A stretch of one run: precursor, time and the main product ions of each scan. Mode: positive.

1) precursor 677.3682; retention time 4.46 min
163.074 50
177.083 62
207.099 81
225.114 32
283.154 42
284.155 32
346.174 61
522.278 33
551.285 44
613.310 34
639.169 24
641.426 24
645.340 100
659.349 36

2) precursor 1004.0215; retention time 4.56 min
170.079 15
269.158 15
272.128 12
357.161 12
606.709 12
721.949 12
731.318 16
836.943 14
894.437 11
895.998 14
930.221 11
943.996 100
946.039 10
966.926 11

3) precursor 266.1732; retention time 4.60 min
83.085 12
164.925 5
167.976 13
179.030 7
192.141 33
213.977 10
220.134 29
221.135 14
266.174 100

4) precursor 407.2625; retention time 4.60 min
105.057 59
169.032 31
171.027 19
222.165 40
225.000 21
270.158 24
277.051 21
288.172 17
294.085 25
295.098 44
333.107 17
350.138 100
367.403 18
386.117 19

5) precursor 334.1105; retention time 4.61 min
101.998 25
133.099 24
150.937 26
163.096 20
167.014 100
182.989 23
184.039 46
226.059 24
244.065 65
262.079 35
270.210 20
279.227 27
292.112 25
334.114 36

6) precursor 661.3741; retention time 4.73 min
163.072 40
177.086 45
183.128 18
194.090 18
207.099 100
237.115 35
239.122 59
253.153 21
283.153 61
315.181 49
329.187 16
359.207 22
629.343 53
630.343 28

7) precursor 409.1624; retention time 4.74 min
151.101 12
226.101 13
255.950 17
268.002 17
296.924 12
309.175 12
313.208 16
319.157 17
355.146 20
369.153 14
371.066 14
385.232 14
407.236 14
409.157 100

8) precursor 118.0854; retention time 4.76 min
90.904 5
118.087 100

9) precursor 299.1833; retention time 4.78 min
111.115 8
177.086 10
190.939 12
203.177 10
225.111 4
253.129 8
256.258 8
257.244 25
258.059 8
258.253 5
261.189 8
265.107 7
297.233 7
299.184 100

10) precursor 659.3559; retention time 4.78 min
163.071 26
193.120 26
207.100 100
299.170 21
309.134 21
310.990 23
315.023 25
315.902 22
345.187 44
411.164 28
521.273 28
597.326 33
627.336 53
629.339 22

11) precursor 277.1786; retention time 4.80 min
99.987 21
151.095 22
171.139 27
172.140 20
180.957 27
194.995 29
204.135 19
211.985 17
220.033 17
220.091 23
221.146 19
231.135 26
235.954 21
277.176 100

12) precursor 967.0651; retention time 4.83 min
226.104 6
436.941 5
563.945 5
677.982 11
694.925 6
748.845 7
789.957 5
822.798 5
826.691 5
921.909 5
922.006 100
923.016 30
923.998 6
925.022 7

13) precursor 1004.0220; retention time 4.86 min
226.106 17
275.196 16
289.952 19
667.973 23
708.807 16
735.023 19
744.111 16
824.031 25
825.750 20
889.969 20
911.250 15
944.005 100
945.033 28
945.975 28

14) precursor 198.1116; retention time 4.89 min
80.948 33
97.099 39
98.982 40
115.959 32
125.010 36
130.968 25
133.971 24
139.041 45
139.073 49
153.094 35
158.005 100
163.147 54
167.019 18
176.015 33

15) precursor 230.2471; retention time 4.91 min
171.138 21
208.109 51
209.102 43
210.095 5
211.941 20
212.235 32
217.111 100
218.109 46
230.244 83

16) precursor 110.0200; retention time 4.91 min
87.003 94
110.018 100

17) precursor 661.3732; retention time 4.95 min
177.088 52
207.099 67
208.099 8
239.127 2
253.140 5
283.151 93
284.153 17
315.177 100
316.180 13
317.189 3
629.351 4

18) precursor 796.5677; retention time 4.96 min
134.962 12
288.902 10
335.298 9
376.260 72
377.264 14
378.291 12
385.265 10
394.258 26
398.237 11
421.315 100
422.322 39
423.312 11
613.728 10
778.663 9

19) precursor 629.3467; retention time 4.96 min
207.097 90
225.104 26
242.068 19
253.140 44
269.029 17
283.148 100
299.044 18
300.960 18
315.178 96
335.885 25
391.010 18
451.146 22
466.099 17
589.019 18

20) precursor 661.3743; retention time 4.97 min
163.070 2
177.087 21
207.098 40
208.102 6
253.140 5
283.151 83
284.156 7
285.155 2
301.159 3
315.177 100
316.178 20
629.347 7
630.352 2

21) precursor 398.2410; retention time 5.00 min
182.917 2
184.120 11
241.143 6
277.166 7
285.141 8
290.912 7
291.854 4
359.948 7
379.310 6
380.316 10
398.238 100

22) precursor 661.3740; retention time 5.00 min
207.101 67
253.140 56
283.149 100
315.174 90
315.200 44
333.981 18
429.116 18
492.847 19
523.474 21
579.083 17
596.011 26
625.257 17
644.387 24
659.365 17

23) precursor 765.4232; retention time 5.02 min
146.079 16
177.085 20
207.098 46
253.138 19
283.154 100
329.191 30
359.202 79
360.206 17
389.212 19
445.223 16
521.259 24
551.284 62
627.320 16
703.390 28

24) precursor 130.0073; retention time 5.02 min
120.028 31
130.008 100

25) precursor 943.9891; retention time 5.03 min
140.067 28
295.177 28
320.969 19
353.058 30
460.721 21
477.232 19
545.082 28
635.044 27
800.991 22
814.748 20
842.884 20
914.011 26
935.119 18
943.990 100

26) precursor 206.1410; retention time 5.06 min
76.071 27
102.055 27
125.987 16
126.052 28
161.036 21
167.012 21
206.143 100

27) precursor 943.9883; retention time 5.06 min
162.017 100
283.151 84
287.892 53
339.197 61
455.263 72
499.037 76
617.195 70
637.631 70
649.048 82
719.653 64
752.975 64
769.861 64
849.033 48
922.026 99

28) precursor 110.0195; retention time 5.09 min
89.506 24
98.510 100
98.632 10
99.165 9
99.443 5

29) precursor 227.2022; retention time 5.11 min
81.069 26
99.077 30
109.088 25
109.100 30
122.102 30
137.094 22
138.829 23
141.131 26
151.147 53
166.954 22
186.954 30
191.183 23
193.166 24
227.205 100

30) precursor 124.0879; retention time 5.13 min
92.286 7
92.304 5
94.170 9
97.055 22
124.088 100

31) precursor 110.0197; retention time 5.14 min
78.001 72
82.997 94
87.004 100
88.022 75
96.999 75
98.018 70
99.949 55
110.017 62

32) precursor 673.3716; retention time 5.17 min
177.086 87
207.098 100
208.102 9
209.109 5
253.133 5
283.152 64
284.188 5
301.162 9
329.187 5
359.203 97
360.216 8
377.212 5
437.195 8
673.372 41

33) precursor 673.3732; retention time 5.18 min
177.089 59
207.098 52
208.102 10
253.147 5
283.152 100
284.157 11
329.187 6
359.203 77
360.199 13
377.206 8
437.184 8
438.200 6
652.237 5
673.375 25

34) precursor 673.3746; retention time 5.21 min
177.091 89
267.174 17
283.154 100
315.173 19
316.185 18
327.307 18
329.190 42
330.194 18
359.201 60
360.200 23
459.005 22
547.610 18
551.900 20
611.333 17

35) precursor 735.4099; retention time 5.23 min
177.089 49
207.099 79
208.101 11
283.152 100
329.193 13
330.196 11
359.204 66
360.211 18
377.225 12
673.378 36
674.378 8
703.390 80
704.390 29
705.404 8

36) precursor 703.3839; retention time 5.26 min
151.946 7
156.984 9
177.090 88
207.098 100
208.100 12
228.116 8
239.071 10
283.152 64
307.898 7
313.170 7
351.198 7
359.202 51
508.793 8
673.361 8

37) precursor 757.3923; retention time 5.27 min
177.090 9
242.085 12
251.163 9
253.133 9
310.145 11
381.181 13
412.193 9
591.295 10
606.980 11
620.919 9
699.451 11
703.510 9
727.394 10
757.392 100

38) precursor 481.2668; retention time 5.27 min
163.076 36
177.085 100
207.100 69
225.101 42
239.123 34
253.140 43
308.073 35
329.143 44
333.183 54
380.193 43
399.264 46
402.197 39
406.942 36
461.167 39

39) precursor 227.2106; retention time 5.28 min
89.947 13
115.079 12
117.938 18
139.990 11
143.976 10
184.204 100
184.976 9
185.206 7
202.968 10
227.210 55

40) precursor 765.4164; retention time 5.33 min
177.092 19
207.096 79
253.144 10
283.150 100
313.155 11
359.200 35
360.207 17
389.207 16
476.869 13
656.943 11
704.425 13
733.379 28
733.451 14
734.391 19

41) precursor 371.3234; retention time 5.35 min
123.115 8
255.226 21
268.264 100
269.266 48
270.837 10
279.107 10
280.233 6
289.164 8
295.184 6
297.230 8
302.203 9
319.235 6
331.021 14
369.292 9

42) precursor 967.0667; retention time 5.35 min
207.101 10
328.022 9
495.074 9
510.818 9
565.963 9
566.053 11
656.998 9
677.948 9
678.967 9
789.992 10
859.054 9
921.939 9
922.001 100
931.584 11

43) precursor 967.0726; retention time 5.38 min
115.036 12
383.166 10
446.226 13
543.952 11
564.976 10
568.814 9
666.989 12
676.034 11
677.966 20
921.926 12
922.006 100
922.995 16
923.027 26
963.504 10

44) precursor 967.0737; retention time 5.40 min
177.055 8
277.221 10
295.201 10
302.926 9
400.057 9
516.454 8
564.005 10
617.052 7
656.779 9
769.964 10
790.008 10
911.125 7
922.017 100
923.008 19

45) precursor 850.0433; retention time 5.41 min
227.210 27
329.839 25
371.101 20
476.155 32
484.135 21
570.643 26
635.968 24
663.809 24
711.013 26
751.917 31
769.038 21
807.996 100
808.998 34
850.036 37

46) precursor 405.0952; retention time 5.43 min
173.070 15
176.979 11
187.014 12
233.054 11
233.105 13
303.251 9
329.902 10
347.270 10
359.086 100
360.088 22
366.916 9
368.292 13
389.155 13
403.334 9

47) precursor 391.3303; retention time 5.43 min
140.085 18
177.094 23
195.073 16
208.095 17
218.930 16
263.930 16
283.147 27
307.092 16
308.193 100
318.239 23
331.173 19
374.245 49
374.281 24
391.332 48

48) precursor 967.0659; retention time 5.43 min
173.992 8
183.065 11
184.077 9
229.927 14
250.913 7
339.947 8
565.962 10
674.691 7
725.002 8
804.315 8
824.270 10
922.008 100
923.009 13
924.036 8

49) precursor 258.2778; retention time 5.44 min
140.899 4
153.138 3
159.136 4
172.960 5
199.118 4
202.094 4
234.918 6
236.972 5
241.221 4
241.260 5
243.191 4
256.000 6
256.293 4
258.279 100

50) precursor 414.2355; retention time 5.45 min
114.067 5
146.010 4
217.100 4
245.062 10
256.920 4
313.194 5
331.158 4
352.144 6
366.756 5
372.013 4
396.223 14
397.229 4
412.304 6
414.234 100

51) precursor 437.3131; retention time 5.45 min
207.107 12
212.101 15
277.210 24
295.898 15
308.194 49
309.197 12
312.812 11
327.037 11
342.111 11
374.275 14
392.255 100
393.254 16
399.052 13
401.027 13

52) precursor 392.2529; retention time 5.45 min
95.015 20
140.071 24
177.090 22
227.014 23
263.020 22
283.149 31
284.165 17
308.195 58
325.217 20
335.012 24
341.243 17
374.240 60
375.254 17
392.255 100

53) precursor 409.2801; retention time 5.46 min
123.114 25
203.105 29
235.070 28
255.048 27
276.891 25
286.982 23
289.107 31
308.189 64
312.266 32
361.186 31
388.284 23
392.259 100
392.434 27
407.378 29

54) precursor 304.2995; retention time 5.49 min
80.945 15
97.099 14
111.119 11
196.107 12
212.147 11
212.237 61
263.148 14
275.116 12
285.298 10
302.287 7
304.302 100

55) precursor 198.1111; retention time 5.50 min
139.044 12
158.005 28
158.949 11
170.120 24
174.977 11
198.109 100

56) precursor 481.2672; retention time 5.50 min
163.071 31
177.090 100
207.102 96
225.116 27
227.085 28
239.128 40
253.138 56
283.162 57
315.181 27
333.191 33
359.186 33
364.169 37
380.691 26
479.125 27

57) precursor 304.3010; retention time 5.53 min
107.069 20
126.099 28
131.931 27
167.113 26
183.892 26
187.010 18
195.102 18
243.081 16
260.142 14
271.151 20
302.292 32
304.297 100

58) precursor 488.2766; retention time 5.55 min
75.044 28
168.023 29
177.090 100
207.098 46
243.950 31
283.149 36
301.158 26
313.213 28
316.162 26
380.206 34
405.657 39
418.707 28
419.501 32
449.513 29

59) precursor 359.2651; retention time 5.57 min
114.020 21
120.086 21
256.227 100
257.232 30
267.270 18
269.132 22
282.283 20
299.236 71
300.036 18
300.122 24
300.233 30
341.252 22
357.238 21
357.286 38

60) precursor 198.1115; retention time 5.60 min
95.084 29
115.963 30
131.049 28
153.083 38
157.133 7
157.990 36
173.152 11
173.222 8
174.976 21
198.110 100

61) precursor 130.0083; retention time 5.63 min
130.008 100
130.159 16

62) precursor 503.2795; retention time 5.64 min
139.112 16
168.984 16
177.089 40
207.101 85
226.994 13
239.125 12
247.129 13
253.138 26
283.152 100
284.151 20
315.177 17
359.220 14
380.707 19
402.217 22

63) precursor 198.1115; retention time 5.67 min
138.055 19
157.158 18
158.004 19
176.011 10
191.968 12
198.112 100

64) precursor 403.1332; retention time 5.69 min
113.960 100
126.957 77
190.953 68
193.916 72
227.181 68
237.095 61
266.207 68
323.179 60
332.246 87
339.072 68
370.332 78
378.125 82
380.147 81
381.082 61

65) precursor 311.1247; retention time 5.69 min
142.944 73
175.144 66
193.115 92
200.058 81
207.176 100
212.197 68
235.070 83
247.909 57
273.184 61
293.206 74
295.226 67
306.947 50
309.203 14
309.329 23

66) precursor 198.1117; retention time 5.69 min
106.992 13
138.960 12
139.035 21
158.001 20
158.943 17
164.084 16
169.096 11
173.979 18
175.047 4
182.152 15
198.113 100

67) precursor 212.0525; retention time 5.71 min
135.113 10
149.942 15
190.992 18
191.142 4
193.107 15
200.979 9
212.052 100

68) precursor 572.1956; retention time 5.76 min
150.026 14
235.930 13
281.963 16
307.266 16
349.133 14
356.173 12
454.115 19
455.119 23
475.057 13
485.122 15
494.162 12
532.169 17
550.673 11
572.197 100

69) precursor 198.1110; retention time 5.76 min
106.992 26
114.973 18
115.955 7
139.106 6
149.006 12
156.952 17
174.971 32
175.968 8
184.103 5
198.114 100

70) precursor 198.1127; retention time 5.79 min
110.975 10
116.981 15
131.000 19
139.040 12
139.114 13
149.011 10
174.966 14
176.984 13
180.108 7
191.104 12
198.113 100

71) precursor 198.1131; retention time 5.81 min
97.027 16
106.989 23
107.086 18
116.977 17
125.949 11
135.041 19
138.048 16
139.040 15
156.100 18
156.965 23
158.001 33
165.048 18
176.012 19
198.112 100

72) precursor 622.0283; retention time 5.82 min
173.078 6
245.937 7
269.943 6
290.005 6
331.966 7
333.938 7
365.146 7
455.148 6
475.976 9
483.741 5
540.009 10
566.971 6
580.315 7
622.029 100

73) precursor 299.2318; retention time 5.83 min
88.039 65
88.057 20
169.087 26
172.958 17
182.163 19
196.117 17
200.055 26
254.879 16
256.229 100
257.240 23
280.241 19
297.200 16
297.250 30
297.300 17

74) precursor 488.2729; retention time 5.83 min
177.087 100
207.098 85
208.091 15
237.110 19
253.137 22
255.161 14
257.152 17
283.151 50
315.175 27
380.273 13
380.691 14
401.192 15
418.716 15
430.870 13

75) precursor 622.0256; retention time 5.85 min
208.108 5
225.962 5
239.133 5
278.084 5
330.981 6
353.013 7
369.274 4
475.992 7
480.279 6
540.010 12
558.044 4
581.031 5
584.185 5
622.033 100

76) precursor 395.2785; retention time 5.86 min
123.113 61
124.123 31
180.895 26
249.145 38
256.256 33
291.909 40
313.202 25
322.307 81
324.321 29
329.019 48
357.031 34
374.034 33
379.308 28
395.276 100

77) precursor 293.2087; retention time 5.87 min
109.106 9
112.121 10
121.077 6
149.009 5
235.167 5
249.203 3
253.292 6
270.727 7
275.270 2
277.213 5
291.255 6
293.211 100

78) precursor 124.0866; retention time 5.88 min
106.989 34
124.087 100

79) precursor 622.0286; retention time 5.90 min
195.041 4
269.935 5
289.946 4
351.989 4
352.105 4
352.949 4
373.967 4
455.996 4
457.256 5
540.004 10
547.428 4
558.007 6
565.106 6
622.027 100

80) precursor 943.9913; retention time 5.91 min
280.993 16
370.810 11
389.460 9
428.088 23
470.011 10
534.194 19
535.120 10
623.566 16
628.350 9
756.212 16
844.756 9
848.006 13
911.094 12
944.003 100

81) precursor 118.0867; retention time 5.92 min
118.086 100

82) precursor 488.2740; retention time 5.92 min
177.086 76
207.098 98
208.101 20
209.115 15
237.113 14
239.124 27
253.141 56
269.138 13
283.149 100
284.152 25
285.167 16
315.178 18
359.206 25
477.234 20

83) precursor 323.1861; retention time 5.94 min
85.103 8
99.119 7
127.149 16
136.991 100
137.130 9
154.999 27
169.198 7
193.968 7
254.879 7
256.915 7
262.247 7
289.204 7
305.070 9
321.238 12

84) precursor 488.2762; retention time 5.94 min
177.086 35
207.097 51
223.131 19
253.139 24
254.141 12
269.130 13
283.153 100
285.159 12
289.971 11
290.033 11
315.172 12
359.212 15
422.163 12
486.261 12

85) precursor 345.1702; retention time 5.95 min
109.101 14
137.098 14
158.069 12
158.954 12
158.975 14
163.139 11
175.148 16
176.981 15
209.191 14
303.919 21
325.237 12
327.253 22
343.163 11
345.165 100

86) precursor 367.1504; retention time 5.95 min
109.082 13
156.100 13
202.797 9
210.954 11
303.190 10
305.157 9
349.259 9
350.237 10
367.154 100

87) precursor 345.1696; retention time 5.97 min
158.965 13
163.072 6
164.085 20
165.073 15
170.216 20
189.162 13
328.268 10
339.198 11
345.169 100

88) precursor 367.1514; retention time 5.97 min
115.957 8
124.082 14
131.930 9
141.091 12
178.997 8
203.181 11
219.136 12
254.245 9
261.228 9
283.093 9
363.008 8
365.138 17
365.267 8
367.155 100

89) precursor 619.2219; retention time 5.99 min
119.085 8
209.059 11
215.045 6
217.022 7
351.944 6
352.940 9
375.149 7
501.146 8
540.012 8
577.255 7
578.141 9
584.307 7
601.076 7
619.222 100

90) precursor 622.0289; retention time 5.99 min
232.923 5
243.951 4
267.069 5
267.942 8
268.921 4
275.082 6
290.927 7
371.969 5
471.098 5
475.993 7
546.821 7
619.225 30
620.231 19
622.032 100

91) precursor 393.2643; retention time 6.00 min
120.995 25
123.119 22
127.148 12
139.995 15
177.088 11
183.093 12
241.180 16
260.084 11
284.165 13
305.217 11
314.016 13
376.256 11
391.339 13
393.266 100

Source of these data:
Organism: Homo sapiens
MS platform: maXis
Sample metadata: method: C18 reverse phase, ESI positive, maXis; clinical group: healthy, caries free; material: saliva; extract: methanol-water (4:1); dentition stage: Mixed
Title: Children Saliva
